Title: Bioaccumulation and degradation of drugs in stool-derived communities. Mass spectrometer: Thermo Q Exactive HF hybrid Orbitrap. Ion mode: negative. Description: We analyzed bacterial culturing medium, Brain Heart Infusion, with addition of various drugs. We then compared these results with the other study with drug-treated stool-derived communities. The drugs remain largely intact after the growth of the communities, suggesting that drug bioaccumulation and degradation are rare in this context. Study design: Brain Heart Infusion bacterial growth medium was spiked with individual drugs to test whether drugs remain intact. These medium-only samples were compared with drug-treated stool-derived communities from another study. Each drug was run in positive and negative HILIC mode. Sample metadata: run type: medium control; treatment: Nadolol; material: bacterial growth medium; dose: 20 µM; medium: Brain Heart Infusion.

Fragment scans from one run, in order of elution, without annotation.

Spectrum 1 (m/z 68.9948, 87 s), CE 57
strong (>30%): 68.995
weak (<5%): 56.247

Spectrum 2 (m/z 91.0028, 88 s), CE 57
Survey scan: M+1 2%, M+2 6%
strong (>30%): 89.384 67.575

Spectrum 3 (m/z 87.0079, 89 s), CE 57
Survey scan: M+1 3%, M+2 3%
strong (>30%): 87.008
medium (5-30%): 85.930

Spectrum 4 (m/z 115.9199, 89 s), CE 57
strong (>30%): 115.920 99.925
medium (5-30%): 62.302

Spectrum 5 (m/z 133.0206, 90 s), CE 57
strong (>30%): 71.013 87.008
medium (5-30%): 89.024 87.044

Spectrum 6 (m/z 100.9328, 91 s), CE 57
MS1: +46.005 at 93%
strong (>30%): 100.933 73.260

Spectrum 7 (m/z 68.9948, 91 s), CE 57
strong (>30%): 68.995
weak (<5%): 57.055 51.321

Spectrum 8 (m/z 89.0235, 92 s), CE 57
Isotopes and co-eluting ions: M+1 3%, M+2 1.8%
strong (>30%): 89.024
medium (5-30%): 55.624
weak (<5%): 79.744 79.003

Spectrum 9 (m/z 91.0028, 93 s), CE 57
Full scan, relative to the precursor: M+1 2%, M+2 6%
strong (>30%): 51.783 82.040 64.884 74.549 78.265

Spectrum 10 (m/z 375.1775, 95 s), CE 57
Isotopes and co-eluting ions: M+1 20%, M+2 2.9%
strong (>30%): 241.117 197.129 133.050 319.182 75.041

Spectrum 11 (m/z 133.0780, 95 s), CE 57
strong (>30%): 71.013 87.008
medium (5-30%): 89.024 87.044

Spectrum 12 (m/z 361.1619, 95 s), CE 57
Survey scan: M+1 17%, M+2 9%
strong (>30%): 241.119 210.620 68.777 80.426 210.432

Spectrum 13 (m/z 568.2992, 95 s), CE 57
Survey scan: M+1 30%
strong (>30%): 355.164 147.523 70.609 266.903 107.557 273.043 353.586 72.574

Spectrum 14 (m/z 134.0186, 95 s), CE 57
strong (>30%): 107.035 92.024
medium (5-30%): 65.014 134.022
weak (<5%): 68.024

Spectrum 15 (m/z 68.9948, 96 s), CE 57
strong (>30%): 68.995
weak (<5%): 61.602 63.397 62.431

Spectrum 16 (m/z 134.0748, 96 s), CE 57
strong (>30%): 107.035 92.025
medium (5-30%): 65.013
weak (<5%): 68.024

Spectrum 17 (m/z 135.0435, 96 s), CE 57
strong (>30%): 108.039 93.028 107.035
medium (5-30%): 108.032 92.024 93.022 66.017 65.013

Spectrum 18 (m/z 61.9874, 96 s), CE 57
strong (>30%): 61.987
weak (<5%): 50.066 52.473 55.430 55.134

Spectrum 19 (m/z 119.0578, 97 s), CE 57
strong (>30%): 59.013
medium (5-30%): 73.029

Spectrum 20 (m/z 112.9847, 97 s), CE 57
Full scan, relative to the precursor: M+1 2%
strong (>30%): 68.995
weak (<5%): 112.984

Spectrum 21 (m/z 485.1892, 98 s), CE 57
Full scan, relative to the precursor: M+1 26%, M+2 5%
strong (>30%): 241.120 197.129
medium (5-30%): 217.203 224.095 88.875

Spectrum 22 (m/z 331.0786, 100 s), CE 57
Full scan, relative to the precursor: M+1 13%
strong (>30%): 87.008
weak (<5%): 85.023 218.924 89.079

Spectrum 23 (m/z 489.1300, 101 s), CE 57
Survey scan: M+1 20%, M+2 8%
strong (>30%): 245.059
medium (5-30%): 110.669 339.468 66.274 394.929 268.626 56.623

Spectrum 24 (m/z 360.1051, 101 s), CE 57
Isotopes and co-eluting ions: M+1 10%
strong (>30%): 116.034
medium (5-30%): 179.460 243.539 347.590 233.444 112.217

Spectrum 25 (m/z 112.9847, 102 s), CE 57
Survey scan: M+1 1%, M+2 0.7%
strong (>30%): 68.995
weak (<5%): 112.985

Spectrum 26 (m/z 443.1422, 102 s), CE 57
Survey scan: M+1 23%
strong (>30%): 199.071
medium (5-30%): 302.556 227.296 165.978 139.659 62.284 66.136

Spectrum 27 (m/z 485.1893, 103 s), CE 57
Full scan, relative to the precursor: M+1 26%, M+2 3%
strong (>30%): 241.119
medium (5-30%): 197.129 354.949 82.029 371.224

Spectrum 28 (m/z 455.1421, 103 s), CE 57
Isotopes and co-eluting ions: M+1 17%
strong (>30%): 211.072
medium (5-30%): 167.082 104.937 261.718 110.006

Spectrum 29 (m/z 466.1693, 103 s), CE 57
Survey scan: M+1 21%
strong (>30%): 199.072
medium (5-30%): 139.050 155.082 196.997

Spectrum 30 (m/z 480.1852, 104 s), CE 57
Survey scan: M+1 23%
strong (>30%): 213.088
medium (5-30%): 169.098 413.331 187.218

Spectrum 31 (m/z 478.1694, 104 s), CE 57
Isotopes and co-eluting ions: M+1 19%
strong (>30%): 211.072
medium (5-30%): 167.082 303.998 100.984

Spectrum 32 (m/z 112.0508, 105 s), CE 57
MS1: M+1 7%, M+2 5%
strong (>30%): 112.051
weak (<5%): 77.028 110.035

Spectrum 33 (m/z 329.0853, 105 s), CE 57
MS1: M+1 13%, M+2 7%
strong (>30%): 61.987
medium (5-30%): 285.144 88.039

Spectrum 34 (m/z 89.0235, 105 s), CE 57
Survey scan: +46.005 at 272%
strong (>30%): 89.024
medium (5-30%): 61.829 54.128 72.436 83.071

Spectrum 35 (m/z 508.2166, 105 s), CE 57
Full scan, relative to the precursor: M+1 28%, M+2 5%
strong (>30%): 241.119 256.637 134.796 392.908 92.830 89.771 96.693 104.324 53.427

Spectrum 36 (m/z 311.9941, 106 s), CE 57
strong (>30%): 134.047
weak (<5%): 179.414 177.618 243.481 114.122

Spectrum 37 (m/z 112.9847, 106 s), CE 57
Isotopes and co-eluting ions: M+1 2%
strong (>30%): 68.995
weak (<5%): 112.985

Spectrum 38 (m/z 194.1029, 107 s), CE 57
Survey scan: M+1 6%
strong (>30%): 150.055 117.640 172.700 70.180 52.582 118.859

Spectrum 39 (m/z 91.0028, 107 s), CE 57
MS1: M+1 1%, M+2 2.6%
strong (>30%): 63.997

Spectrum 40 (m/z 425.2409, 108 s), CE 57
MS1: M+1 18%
strong (>30%): 425.239
medium (5-30%): 393.256 374.325 140.820

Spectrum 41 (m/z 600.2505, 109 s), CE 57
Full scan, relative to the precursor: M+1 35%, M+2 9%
strong (>30%): 600.251 440.456 66.435 307.990 95.665 108.829

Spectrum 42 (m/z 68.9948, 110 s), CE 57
strong (>30%): 68.995
medium (5-30%): 53.528 52.820

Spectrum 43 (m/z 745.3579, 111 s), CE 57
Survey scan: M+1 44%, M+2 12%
strong (>30%): 745.361 93.605 472.792 241.337 121.531 166.264 193.325 104.864 54.531

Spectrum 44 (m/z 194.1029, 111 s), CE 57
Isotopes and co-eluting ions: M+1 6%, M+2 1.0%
strong (>30%): 181.051 89.050 60.449 60.802 74.373 73.772

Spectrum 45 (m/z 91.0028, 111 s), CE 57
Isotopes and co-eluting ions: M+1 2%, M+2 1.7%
strong (>30%): 67.668 72.880 62.958 72.297 70.849

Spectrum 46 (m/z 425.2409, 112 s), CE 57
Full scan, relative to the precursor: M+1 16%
strong (>30%): 425.240 104.933 77.918 356.309 177.160

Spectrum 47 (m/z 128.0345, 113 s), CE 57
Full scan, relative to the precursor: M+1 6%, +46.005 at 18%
strong (>30%): 128.034
medium (5-30%): 125.369 75.050 63.564 100.763 50.890

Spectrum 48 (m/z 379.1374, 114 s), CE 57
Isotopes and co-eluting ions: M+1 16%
strong (>30%): 151.026 227.104
medium (5-30%): 134.790 61.509 302.547 61.229 65.752

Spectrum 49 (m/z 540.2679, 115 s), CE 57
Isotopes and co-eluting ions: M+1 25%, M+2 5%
strong (>30%): 312.156 134.783 470.242 117.100 93.599 104.524 91.150 135.498

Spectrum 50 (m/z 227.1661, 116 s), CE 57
strong (>30%): 183.113 82.029
medium (5-30%): 127.087 112.040 116.071
weak (<5%): 70.029 84.044 155.082

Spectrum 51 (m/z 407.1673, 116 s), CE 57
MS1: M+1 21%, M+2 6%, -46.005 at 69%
strong (>30%): 227.104 183.114
medium (5-30%): 351.662 116.987

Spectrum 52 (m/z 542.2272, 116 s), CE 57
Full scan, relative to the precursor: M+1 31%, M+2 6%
strong (>30%): 314.114 227.103
medium (5-30%): 114.070 127.050

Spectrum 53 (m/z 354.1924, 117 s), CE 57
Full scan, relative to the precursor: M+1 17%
strong (>30%): 236.524 254.688 295.396 71.544 289.031 129.436

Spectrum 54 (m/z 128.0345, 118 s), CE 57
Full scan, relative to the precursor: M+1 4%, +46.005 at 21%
strong (>30%): 128.034
medium (5-30%): 58.461 61.342 59.355 57.958

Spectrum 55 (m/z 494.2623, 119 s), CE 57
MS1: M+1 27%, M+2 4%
strong (>30%): 494.264
medium (5-30%): 116.071 158.084 154.927 217.990 212.852

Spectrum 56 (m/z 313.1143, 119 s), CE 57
strong (>30%): 133.050
medium (5-30%): 130.249 58.974 206.754 272.546 83.303 67.561 156.698 74.516 136.216 57.479

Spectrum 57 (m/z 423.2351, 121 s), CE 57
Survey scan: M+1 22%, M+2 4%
strong (>30%): 243.171
medium (5-30%): 130.087 199.181 91.009 168.098 401.232

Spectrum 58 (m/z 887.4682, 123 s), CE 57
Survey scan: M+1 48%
strong (>30%): 782.210 656.501 382.424 187.058

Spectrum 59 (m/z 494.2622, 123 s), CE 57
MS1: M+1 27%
strong (>30%): 88.866 74.420 282.755 217.639 161.162 65.115 79.351 73.743 93.744

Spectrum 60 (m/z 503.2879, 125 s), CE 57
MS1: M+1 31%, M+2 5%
strong (>30%): 503.289
medium (5-30%): 183.150 188.085 84.006

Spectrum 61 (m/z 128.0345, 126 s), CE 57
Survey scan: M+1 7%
strong (>30%): 128.034
medium (5-30%): 104.943 86.804 54.736 107.537

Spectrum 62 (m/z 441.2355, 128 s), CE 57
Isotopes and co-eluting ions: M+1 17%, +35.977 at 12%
strong (>30%): 86.967 117.991 139.154 168.150 117.858

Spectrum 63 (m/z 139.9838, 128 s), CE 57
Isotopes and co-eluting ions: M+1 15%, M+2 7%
strong (>30%): 95.934 139.984
medium (5-30%): 50.390 118.463
weak (<5%): 107.717 118.472 65.853 116.859 78.775
